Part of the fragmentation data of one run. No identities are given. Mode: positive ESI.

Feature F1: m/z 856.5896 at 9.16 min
86.0988: 8
146.9814: 64
184.0729: 81
185.0757: 6
651.5412: 13
652.5402: 6
671.5069: 7
673.5201: 73
674.5245: 33
675.5301: 12
676.5280: 5
677.5438: 12
797.5118: 62
798.5132: 35
799.5204: 18
801.5427: 8
854.5870: 5
856.5848: 100

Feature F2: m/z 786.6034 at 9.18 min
146.9817: 9
184.0730: 100
185.0761: 11
578.5239: 2
599.4999: 2
600.5054: 4
724.4982: 5
782.5724: 3
783.5746: 13
784.5782: 5
786.6035: 3

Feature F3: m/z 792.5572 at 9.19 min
86.0978: 3
146.9815: 13
184.0726: 100
185.0764: 9
597.4837: 3
605.5515: 8
606.5561: 3
621.4854: 3
651.5366: 13
652.5412: 6
653.5500: 4
721.4814: 4
733.5131: 3
745.4814: 3
780.5584: 6
781.5571: 3
782.5673: 3
790.5502: 3

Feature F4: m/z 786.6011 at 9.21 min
86.0981: 2
146.9818: 9
184.0729: 100
185.0762: 10
578.5240: 3
600.5063: 4
724.5006: 5
782.5702: 3
783.5750: 13
784.5799: 5
786.6036: 3

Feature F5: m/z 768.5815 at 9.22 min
86.0984: 3
146.9817: 24
184.0730: 100
185.0749: 5
563.5424: 6
564.5416: 3
585.5222: 3
597.4897: 5
627.5371: 20
628.5434: 7
707.5005: 3
709.5148: 16
710.5209: 7
721.4784: 5
754.5407: 4
758.5711: 6
766.5732: 3
768.5901: 18

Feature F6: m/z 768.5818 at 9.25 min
86.0972: 4
146.9814: 22
184.0727: 100
185.0758: 6
563.5386: 5
597.4848: 6
627.5363: 13
628.5406: 7
707.5060: 2
709.5178: 17
710.5223: 7
721.4820: 5
722.4882: 2
754.5389: 3
756.5486: 3
758.5665: 4
766.5705: 3
768.5925: 16

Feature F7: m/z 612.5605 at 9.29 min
184.0729: 5
227.1992: 7
255.2322: 100
256.2331: 20
283.2625: 99
284.2646: 17
285.2650: 2
311.2967: 5
612.5574: 43

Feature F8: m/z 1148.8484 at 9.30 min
146.9824: 14
184.0729: 100
185.0750: 7
597.4846: 10
721.4790: 17
722.4855: 8
723.4928: 7
754.5370: 17
755.5392: 6
756.5518: 13
757.5558: 6
758.5725: 33
759.5753: 13
760.5876: 12
780.5544: 74
781.5608: 34
782.5686: 27
783.5745: 9

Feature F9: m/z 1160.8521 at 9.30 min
146.9816: 16
184.0729: 64
575.5042: 5
597.4862: 15
721.4803: 25
722.4819: 11
723.4929: 7
754.5379: 6
758.5731: 13
759.5719: 8
760.5867: 5
780.5549: 100
781.5566: 42
782.5676: 33
783.5714: 13
804.5549: 9
806.5697: 5
808.5912: 5

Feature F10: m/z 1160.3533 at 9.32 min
146.9814: 17
184.0726: 67
597.4875: 12
598.4903: 7
721.4808: 24
722.4847: 9
723.4943: 7
754.5402: 6
756.5485: 7
758.5742: 15
759.5734: 7
780.5552: 100
781.5577: 42
782.5681: 33
783.5717: 13
784.5821: 5
804.5540: 7
806.5696: 8

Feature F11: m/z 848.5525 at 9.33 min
146.9810: 31
184.0726: 91
575.5053: 7
597.4899: 25
663.4968: 25
664.5027: 9
665.5114: 11
721.4822: 43
722.4892: 15
723.4971: 12
780.5546: 100
781.5572: 53
782.5654: 27
783.5675: 16
787.4984: 20
788.4931: 13
789.5117: 11
846.5646: 30

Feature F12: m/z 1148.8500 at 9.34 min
86.0981: 5
146.9814: 14
184.0727: 100
185.0762: 7
597.4849: 9
721.4801: 17
722.4869: 6
723.4938: 6
754.5387: 13
755.5394: 6
756.5552: 15
758.5728: 28
759.5757: 10
760.5901: 10
780.5557: 60
781.5569: 27
782.5695: 21
783.5774: 10

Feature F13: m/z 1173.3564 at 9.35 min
86.0987: 8
146.9817: 25
184.0729: 82
597.4894: 14
721.4797: 21
722.4852: 8
758.5716: 14
759.5710: 8
780.5554: 100
781.5566: 41
782.5674: 35
783.5690: 12
804.5562: 17
805.5613: 8
806.5707: 28
807.5760: 11
808.5839: 17
830.5665: 9

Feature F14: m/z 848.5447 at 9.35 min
86.0979: 12
146.9805: 40
184.0723: 87
575.5079: 13
597.4827: 24
663.4976: 23
665.5126: 10
721.4818: 31
722.4821: 18
723.4943: 12
780.5552: 100
781.5590: 61
782.5679: 39
783.5740: 10
787.4880: 30
788.4968: 11
789.4982: 12
846.5623: 22

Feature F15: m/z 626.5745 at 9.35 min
241.2134: 4
255.2308: 23
256.2340: 6
269.2457: 33
270.2517: 3
283.2618: 36
284.2655: 8
297.2791: 24
298.2836: 4
456.9954: 3
477.9851: 3
478.9934: 4
541.0076: 10
559.0197: 4
622.0339: 4
623.0326: 100
624.0358: 31
626.5755: 22

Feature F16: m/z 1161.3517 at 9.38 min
146.9814: 25
184.0726: 98
597.4889: 15
721.4810: 27
722.4850: 14
723.4943: 11
754.5346: 11
756.5500: 11
758.5743: 20
759.5731: 9
780.5559: 100
781.5576: 50
782.5688: 46
783.5709: 17
784.5825: 8
806.5676: 18
807.5703: 8
808.5839: 10

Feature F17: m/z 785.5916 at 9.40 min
86.0983: 2
146.9817: 11
184.0729: 100
185.0762: 6
577.5188: 3
599.5011: 5
600.5044: 2
723.4944: 6
724.4980: 2
782.5691: 11
783.5725: 6
785.5909: 3

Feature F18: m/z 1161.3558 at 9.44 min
146.9823: 21
184.0728: 98
597.4899: 12
721.4816: 25
722.4860: 11
754.5421: 13
756.5540: 11
758.5708: 21
759.5795: 10
760.5834: 10
780.5552: 100
781.5586: 51
782.5671: 43
783.5747: 15
784.5867: 12
806.5695: 22
807.5723: 10
808.5836: 12

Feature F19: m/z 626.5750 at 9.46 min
241.2155: 5
255.2317: 33
256.2367: 7
269.2472: 43
270.2484: 10
283.2632: 52
284.2683: 17
297.2802: 28
298.2823: 9
311.2963: 4
456.9920: 4
478.9937: 4
541.0076: 9
623.0325: 100
624.0344: 44
624.7499: 12
625.0266: 7
626.5729: 40

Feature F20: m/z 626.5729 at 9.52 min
241.2109: 5
255.2305: 45
256.2373: 8
269.2482: 64
270.2505: 14
283.2620: 81
284.2668: 13
297.2782: 32
298.2779: 6
311.2961: 4
478.9996: 5
541.0095: 11
542.0084: 5
559.0214: 5
623.0337: 100
624.0373: 46
624.7531: 30
626.5728: 37

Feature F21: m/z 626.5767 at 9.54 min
241.2131: 4
255.2313: 35
256.2321: 4
269.2476: 54
270.2537: 17
283.2636: 65
284.2671: 15
297.2777: 32
298.2828: 8
476.9969: 3
477.9924: 4
540.0005: 5
541.0120: 10
559.0201: 4
623.0322: 100
624.0372: 39
624.7530: 23
626.5751: 37

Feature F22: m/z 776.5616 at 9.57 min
86.0980: 11
95.0861: 3
146.9819: 100
164.9920: 7
184.0730: 25
239.2347: 3
385.2736: 8
386.2774: 2
465.2392: 5
575.5049: 39
576.5103: 10
577.5173: 3
597.4875: 76
598.4908: 22
599.5010: 4
721.4819: 83
722.4851: 22
723.4929: 3

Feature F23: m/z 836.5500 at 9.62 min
86.0976: 4
146.9813: 16
184.0728: 100
185.0762: 6
341.3066: 7
649.5162: 6
650.5201: 5
651.5378: 48
652.5416: 24
653.5429: 5
774.5139: 4
774.5803: 5
775.5290: 6
781.5203: 5
832.5844: 4
833.5894: 7
833.6512: 5
834.6028: 14

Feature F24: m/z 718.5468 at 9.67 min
121.1008: 2
124.9994: 3
184.0729: 100
185.0775: 4
239.2334: 3
247.2429: 3
265.2543: 4
308.2947: 3
385.2751: 3
577.5209: 65
578.5214: 29
579.5323: 8
716.5252: 2

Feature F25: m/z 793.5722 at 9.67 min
86.0983: 5
120.9671: 4
146.9819: 19
164.0079: 17
184.0729: 100
185.0750: 7
605.5496: 7
623.5048: 4
627.5370: 5
649.5211: 14
650.5223: 7
653.5508: 8
721.4813: 5
747.4980: 10
748.5023: 4
780.5563: 9
790.5389: 11
791.5459: 6

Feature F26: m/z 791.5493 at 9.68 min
86.0977: 4
146.9813: 15
164.0071: 11
184.0728: 100
185.0760: 14
186.0775: 4
605.5523: 5
647.5053: 3
649.5178: 13
650.5224: 4
653.5517: 4
729.4852: 9
730.4868: 4
747.4968: 8
780.5557: 5
788.5601: 8
789.5599: 4
791.5468: 6

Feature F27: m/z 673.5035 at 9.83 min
184.0733: 9
283.2571: 2
284.2700: 3
311.2933: 2
335.2189: 11
336.2236: 5
391.2508: 4
671.5126: 4
671.9362: 2
673.5070: 100

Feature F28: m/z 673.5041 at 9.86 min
184.0714: 5
283.2679: 2
311.2971: 2
312.2954: 2
335.2163: 15
336.2206: 2
391.2469: 8
392.2458: 2
670.4634: 2
671.4870: 5
673.5053: 100

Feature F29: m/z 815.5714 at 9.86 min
86.0977: 3
146.9817: 17
184.0730: 100
185.0754: 8
186.0776: 4
207.9994: 6
629.5421: 3
635.5025: 6
636.5089: 3
747.4986: 3
755.5008: 7
756.5074: 4
757.5171: 4
759.5067: 8
812.5251: 5
812.6103: 4
813.5387: 3
815.5671: 35

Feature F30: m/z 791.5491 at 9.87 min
146.9823: 19
164.0090: 11
184.0728: 100
185.0757: 11
605.5488: 7
627.5356: 4
649.5178: 13
650.5231: 4
721.4794: 4
729.4888: 8
730.4860: 5
731.5009: 8
747.4969: 8
780.5555: 5
788.5583: 9
788.6129: 5
789.5418: 5
791.5458: 6

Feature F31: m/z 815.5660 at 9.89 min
146.9812: 17
184.0732: 100
185.0756: 10
186.0784: 3
207.9986: 4
629.5475: 3
635.5035: 8
636.5051: 3
747.4942: 3
755.4955: 8
756.5103: 4
759.5005: 8
760.5237: 3
806.5728: 3
812.5244: 7
812.6091: 5
813.5316: 4
815.5676: 30

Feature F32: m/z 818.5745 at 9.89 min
86.0996: 11
146.9817: 57
184.0729: 96
185.0779: 10
623.5025: 10
635.5000: 26
636.5019: 10
756.5088: 18
759.5092: 26
760.5068: 16
761.4797: 14
773.5185: 12
806.5754: 16
815.5652: 100
816.0672: 87
816.5706: 62
817.0676: 24
818.5784: 51

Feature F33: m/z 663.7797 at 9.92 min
281.2498: 16
283.2634: 27
307.2533: 7
309.2790: 16
311.2961: 9
661.4787: 6
663.7816: 100

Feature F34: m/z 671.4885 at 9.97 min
283.2200: 3
283.2626: 39
284.2691: 7
311.2944: 40
312.2996: 9
333.1999: 8
335.2231: 3
359.2199: 5
389.2342: 3
648.7703: 3
668.6164: 11
669.4136: 3
669.4694: 6
669.6213: 6
671.4885: 100

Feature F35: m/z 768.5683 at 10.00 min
120.9660: 3
146.9809: 15
164.0080: 11
184.0731: 100
185.0758: 6
563.5078: 5
585.4881: 7
586.4897: 4
603.5436: 3
625.5188: 4
627.5335: 12
628.5388: 4
709.4814: 8
709.5079: 7
710.4896: 3
710.5115: 3
766.5425: 6
768.5771: 16

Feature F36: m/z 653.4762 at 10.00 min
255.2345: 3
269.2513: 3
281.2416: 3
283.2605: 6
284.2702: 3
297.2763: 4
309.2819: 8
311.2988: 4
317.2095: 24
318.2141: 3
373.2332: 4
651.4501: 2
653.4767: 100

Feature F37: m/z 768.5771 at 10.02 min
86.0979: 2
120.9672: 3
146.9819: 14
164.0081: 11
184.0732: 100
185.0766: 6
563.5020: 3
585.4877: 6
603.5351: 5
625.5196: 6
627.5369: 8
628.5392: 4
709.4911: 8
710.5028: 3
723.5021: 3
724.4979: 3
766.5396: 7
768.5868: 15

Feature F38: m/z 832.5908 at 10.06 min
86.0965: 6
146.9816: 36
184.0728: 100
185.0754: 5
627.5407: 7
628.5439: 4
647.5031: 4
649.5200: 30
650.5213: 13
651.5372: 8
652.5469: 3
747.4969: 3
773.5139: 22
774.5179: 13
775.5264: 4
776.5238: 3
830.5728: 9
832.5870: 42

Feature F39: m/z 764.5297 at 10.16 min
120.9656: 4
146.9814: 8
164.0078: 10
184.0727: 100
185.0761: 7
563.4996: 3
603.5406: 4
623.5050: 38
624.5099: 17
625.5139: 6
626.5239: 2
627.5339: 3
709.5163: 4
723.5026: 3
760.8484: 4
761.1781: 6
761.5108: 4
762.5122: 3

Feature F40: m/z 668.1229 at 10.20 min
281.2445: 9
283.2617: 81
284.2641: 11
309.2792: 24
310.2743: 6
311.2564: 6
311.2951: 46
312.2989: 20
333.2031: 6
666.4789: 7
666.6099: 11
668.1157: 100

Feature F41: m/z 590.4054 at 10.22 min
587.4630: 5
587.5490: 100
588.5538: 45
590.4039: 80

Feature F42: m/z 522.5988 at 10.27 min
270.3156: 4
520.5841: 15
522.6008: 100

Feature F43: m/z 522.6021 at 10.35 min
270.3187: 3
519.5726: 3
520.5853: 16
522.5988: 100

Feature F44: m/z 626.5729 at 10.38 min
255.2302: 62
256.2356: 11
269.2470: 93
270.2496: 16
283.2632: 100
284.2658: 22
297.2788: 61
298.2808: 10
311.2967: 7
317.2118: 7
541.0085: 7
558.4933: 7
623.0333: 72
624.0396: 37
624.0933: 74
624.4264: 86
624.7615: 43
626.5707: 55

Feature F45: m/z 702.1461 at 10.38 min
184.0738: 41
226.9477: 17
311.2943: 13
312.2948: 21
313.3000: 10
698.4916: 30
698.6552: 8
698.9986: 46
699.3078: 6
699.4187: 100
699.5058: 29
699.9880: 8
700.3523: 7
700.4258: 55
700.5205: 16
700.5958: 6
702.1445: 62

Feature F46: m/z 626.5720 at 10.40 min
255.2316: 54
256.2349: 9
269.2481: 80
270.2488: 15
283.2637: 100
284.2668: 21
297.2786: 43
298.2822: 10
311.2993: 7
317.2084: 17
373.2373: 6
541.0078: 10
623.0333: 43
624.0389: 19
624.0937: 60
624.4271: 64
624.7623: 35
626.5750: 48

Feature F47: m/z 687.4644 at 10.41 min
184.0730: 24
284.2577: 7
307.2715: 9
684.6037: 17
685.4395: 9
685.6046: 9
687.4705: 100

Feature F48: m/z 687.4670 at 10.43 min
297.2812: 10
311.2966: 8
684.6003: 24
685.4416: 11
685.5424: 7
685.6068: 11
687.4653: 100

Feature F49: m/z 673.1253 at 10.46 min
226.9493: 7
265.9651: 5
283.2620: 9
284.2642: 7
311.2899: 7
312.2951: 9
669.6132: 5
671.4545: 12
673.1273: 100

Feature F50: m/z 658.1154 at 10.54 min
226.9484: 11
297.2829: 11
317.2047: 12
655.4985: 50
656.5025: 25
658.1133: 100

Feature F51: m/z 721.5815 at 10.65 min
148.9963: 5
184.0758: 12
226.9498: 12
347.2928: 8
397.2745: 100
398.2829: 19
577.5189: 5
718.5437: 10
719.4646: 8
721.5791: 68

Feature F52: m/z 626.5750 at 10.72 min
216.9181: 9
226.9516: 13
255.2304: 68
256.2369: 20
269.2476: 100
270.2474: 26
283.2624: 93
284.2645: 30
297.2771: 58
298.2820: 9
311.2944: 16
479.0006: 8
539.9989: 6
541.0117: 7
623.0341: 80
624.0308: 26
625.0424: 5
626.5737: 63

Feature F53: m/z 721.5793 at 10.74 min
164.0094: 7
184.0730: 36
226.9482: 9
347.2929: 7
397.2760: 100
398.2783: 15
399.2660: 7
577.5258: 6
597.4909: 5
681.4873: 6
719.4644: 8
721.5804: 92

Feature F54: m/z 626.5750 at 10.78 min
226.9537: 9
255.2301: 52
256.2341: 10
269.2463: 73
270.2505: 23
283.2622: 100
284.2671: 17
285.2707: 7
297.2790: 43
298.2794: 6
311.2978: 14
342.3021: 5
370.3276: 10
541.0100: 12
622.9313: 6
623.0370: 74
624.0363: 17
626.5757: 64

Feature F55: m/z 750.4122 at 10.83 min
146.9793: 11
184.0703: 8
266.2817: 5
279.2720: 4
364.2670: 7
385.2730: 48
386.2793: 10
547.4756: 6
569.4492: 7
693.4503: 4
694.4385: 4
709.2653: 4
709.3822: 100
710.3901: 53
711.3807: 41
712.3828: 13
726.1575: 4
747.5004: 5

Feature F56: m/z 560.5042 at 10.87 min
559.3702: 3
559.4455: 2
559.5199: 17
560.5042: 100

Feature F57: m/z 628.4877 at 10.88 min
226.9432: 4
255.2321: 54
256.2319: 10
269.2476: 46
270.2538: 7
283.2623: 79
284.2642: 18
297.2784: 39
298.2778: 5
311.2986: 14
312.2974: 4
370.3364: 6
371.3362: 4
560.5034: 100
561.5023: 37
562.5170: 13
626.5738: 57

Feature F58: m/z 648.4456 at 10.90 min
226.9510: 4
269.2469: 4
283.2583: 5
648.4449: 100

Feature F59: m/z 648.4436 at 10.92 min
283.2556: 3
295.2651: 3
645.4741: 2
648.4453: 100

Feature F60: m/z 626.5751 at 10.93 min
158.9600: 6
226.9524: 12
255.2305: 32
256.2390: 17
269.2453: 47
270.2493: 16
283.2619: 100
284.2655: 20
297.2795: 23
311.2925: 14
342.2953: 10
370.3340: 18
541.0101: 9
560.5043: 49
561.5003: 15
623.0337: 74
624.0327: 28
626.5737: 73

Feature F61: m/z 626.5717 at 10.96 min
158.9648: 8
226.9546: 11
255.2321: 50
256.2359: 13
269.2467: 38
270.2473: 14
283.2628: 100
284.2674: 19
297.2798: 27
298.2830: 6
311.2941: 24
370.3335: 13
541.0067: 8
560.5043: 42
561.5126: 14
623.0339: 79
624.0387: 28
626.5735: 69

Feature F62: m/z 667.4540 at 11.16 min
158.9641: 5
226.9487: 11
281.2473: 5
283.2632: 100
284.2676: 20
285.2690: 5
297.2740: 4
309.2791: 57
310.2797: 9
311.2935: 54
312.2965: 13
667.4588: 72

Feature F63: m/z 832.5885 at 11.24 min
86.0978: 7
146.9825: 31
184.0727: 15
226.9502: 13
627.5376: 12
628.5385: 8
645.4800: 5
649.5178: 67
650.5236: 38
651.5246: 7
770.4839: 8
773.5133: 54
774.5214: 33
775.5314: 8
776.5038: 5
828.5533: 6
829.5446: 6
832.5876: 100

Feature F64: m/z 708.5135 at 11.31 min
184.0710: 5
439.2046: 12
440.2061: 5
495.2660: 67
496.2684: 16
551.3283: 79
552.3347: 31
553.3317: 12
607.3890: 77
608.3970: 27
609.3931: 8
663.4564: 100
664.4563: 37
665.4590: 9
706.5003: 5

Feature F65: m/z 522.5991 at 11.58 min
520.5801: 15
522.5977: 100

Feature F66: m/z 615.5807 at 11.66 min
264.2715: 3
615.5795: 100

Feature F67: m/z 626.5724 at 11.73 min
158.9644: 5
226.9489: 6
255.2315: 22
256.2356: 7
269.2428: 6
283.2631: 100
284.2656: 18
285.2708: 5
297.2812: 6
311.2921: 25
342.2989: 14
370.3325: 31
371.3369: 7
398.3593: 7
623.0315: 44
624.0394: 15
625.0419: 5
626.5742: 62

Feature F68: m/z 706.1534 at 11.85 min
90.9780: 8
125.0008: 6
129.9866: 7
158.9635: 21
184.0724: 49
226.9503: 87
265.9595: 9
311.2973: 7
339.2830: 6
686.8008: 7
706.1540: 100

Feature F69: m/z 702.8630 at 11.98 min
129.9890: 7
158.9641: 37
184.0724: 69
226.9505: 100
294.9303: 7
311.2932: 11
313.2994: 14
339.2861: 13
362.9227: 14
430.9112: 8

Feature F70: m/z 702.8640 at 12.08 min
158.9633: 4
184.0717: 100
185.0761: 6
226.9509: 17
312.2979: 5
313.2988: 3
339.2873: 7
362.9215: 3
699.6634: 3

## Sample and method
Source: Mus musculus
Instrument: impact
Preparation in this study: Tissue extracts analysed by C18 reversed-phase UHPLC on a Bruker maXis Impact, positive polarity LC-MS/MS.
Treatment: GBS colonization
Material: uterus
Method: C18 RP-UHPLC positive maXis Impact
Repository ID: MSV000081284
